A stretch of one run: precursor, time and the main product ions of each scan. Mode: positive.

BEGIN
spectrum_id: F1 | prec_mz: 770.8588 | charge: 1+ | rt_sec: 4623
Ion m/z	int
80.9483	12
90.9770	38
158.9642	30
184.0736	16
216.9227	21
226.9514	97
440.7063	8
454.7215	15
456.7021	9
468.7388	45
470.7178	14
472.6993	9
481.7601	11
482.7540	100
483.7538	8
488.7300	9
496.7703	70
497.7650	10
498.7500	30
510.7841	8
512.7650	10
516.7599	29
528.7555	11
530.7749	14
558.8065	14
564.7759	12
572.8228	24
578.7978	12
END

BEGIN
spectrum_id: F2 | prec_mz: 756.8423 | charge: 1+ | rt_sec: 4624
Ion m/z	int
62.9824	7
80.9483	31
90.9771	93
125.9143	4
154.1311	5
158.9641	52
169.9953	7
184.0730	43
190.9243	4
198.9558	10
198.9742	5
216.9225	46
218.9205	8
226.9515	59
290.8670	6
339.1589	5
544.7840	7
662.3926	5
687.4839	7
688.4841	100
689.4911	27
END

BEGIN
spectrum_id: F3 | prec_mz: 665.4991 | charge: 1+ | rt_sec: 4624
Ion m/z	int
62.9826	2
80.9486	3
90.9771	12
101.9720	3
130.0030	21
148.0134	100
158.9641	6
198.9566	7
216.9229	5
226.9520	8
500.4833	3
532.6478	2
540.4754	58
541.4764	10
548.6776	4
558.4856	79
559.4890	12
END

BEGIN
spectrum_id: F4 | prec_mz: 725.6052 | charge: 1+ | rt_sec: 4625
Ion m/z	int
90.9771	18
158.9638	9
216.9232	6
226.9514	9
367.3207	6
393.3370	8
415.3201	6
440.7086	5
454.7240	17
456.7022	12
468.7385	17
469.7403	5
470.7216	5
472.6981	5
482.7550	18
484.7336	9
502.7450	6
504.7833	7
505.7508	5
522.7354	6
548.6755	6
549.8121	5
562.6922	10
564.6719	5
576.7103	8
578.6866	6
592.7023	5
725.6042	100
END

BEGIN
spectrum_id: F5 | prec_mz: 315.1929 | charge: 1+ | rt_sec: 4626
Ion m/z	int
62.9825	4
70.0658	3
80.9486	3
84.0813	4
84.9381	4
90.9773	4
102.9484	8
116.9643	4
119.9511	4
132.9589	4
144.9953	7
145.9667	3
163.0058	10
197.9202	4
215.0890	3
220.8841	4
225.8862	3
240.2318	5
254.2121	100
254.2482	53
255.1575	5
255.2147	7
255.2520	3
268.2653	5
269.2671	31
270.2427	6
270.2709	5
END

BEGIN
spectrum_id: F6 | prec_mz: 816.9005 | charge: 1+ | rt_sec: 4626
Ion m/z	int
80.9484	24
90.9771	83
158.9641	49
216.9234	22
226.9516	46
358.7539	20
372.7697	23
386.7833	37
392.7582	20
400.8025	24
404.7969	17
406.7729	26
414.8138	34
420.7905	30
423.8317	23
428.8304	16
432.8250	17
434.8052	24
437.8481	26
448.8211	31
469.8406	17
481.8732	21
482.7552	19
483.8547	22
495.8894	100
496.7679	38
510.7849	25
688.4836	10
END

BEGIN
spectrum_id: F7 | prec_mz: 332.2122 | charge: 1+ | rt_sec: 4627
Ion m/z	int
98.9847	3
268.2637	4
269.2668	9
270.2698	34
271.2725	3
322.9022	2
332.2123	100
END

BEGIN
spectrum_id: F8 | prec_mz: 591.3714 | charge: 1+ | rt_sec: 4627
Ion m/z	int
62.9823	1
64.0135	1
80.9485	6
80.9522	1
82.9450	1
90.9772	15
101.9019	1
158.9643	7
164.9204	1
204.1781	1
216.9225	6
226.9511	7
255.7239	1
353.8056	1
439.9111	1
468.2625	1
545.3614	4
591.3704	100
END

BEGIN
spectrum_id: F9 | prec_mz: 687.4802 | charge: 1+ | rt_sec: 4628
Ion m/z	int
62.9826	1
65.9684	1
65.9719	1
80.9486	6
82.9455	2
90.9772	21
151.9850	2
158.9638	11
169.9953	18
216.9230	8
218.9197	7
226.9511	11
325.8447	1
632.1329	1
687.4819	100
END

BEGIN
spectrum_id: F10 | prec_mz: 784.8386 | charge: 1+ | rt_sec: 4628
Ion m/z	int
62.9823	7
70.0138	4
80.9483	30
82.0551	4
82.9452	11
90.9770	100
104.0473	4
148.8415	6
158.9639	60
160.9986	5
165.1798	6
180.1026	4
184.0728	43
191.9774	7
216.9231	35
218.9210	8
226.9517	79
240.9670	7
496.7331	30
510.7483	76
512.7266	6
524.7640	27
END

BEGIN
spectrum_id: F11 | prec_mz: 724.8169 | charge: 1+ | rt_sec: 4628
Ion m/z	int
80.9483	22
90.9771	75
158.9641	35
226.9516	36
440.7074	19
454.7227	77
456.7017	53
468.7382	100
474.7127	25
482.7537	75
484.7320	35
486.7125	19
502.7423	33
504.7842	35
505.7480	29
508.7156	21
519.7628	35
522.7328	32
544.7920	31
546.6632	20
548.6798	27
549.8124	23
560.6850	26
562.6926	51
576.7096	45
578.6854	25
590.7213	33
592.7014	22
END

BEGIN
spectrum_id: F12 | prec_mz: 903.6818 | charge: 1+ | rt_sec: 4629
Ion m/z	int
62.9825	1
80.9485	6
82.9455	1
90.9771	15
130.0502	1
146.9827	5
158.9642	10
185.8273	1
187.1023	1
191.9781	1
198.9586	1
216.9223	7
218.9209	2
226.9519	14
257.0792	2
263.9281	1
271.0955	4
362.9257	1
382.3219	3
450.3857	4
646.7355	1
653.5437	1
885.6728	1
887.6513	2
888.6586	4
903.6845	100
END

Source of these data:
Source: Bathymodiolus azoricus
Acquired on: Q Exactive
Preparation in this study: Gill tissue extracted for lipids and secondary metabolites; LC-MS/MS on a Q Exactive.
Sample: material: gill tissue
Study: Bathymodiolus comp
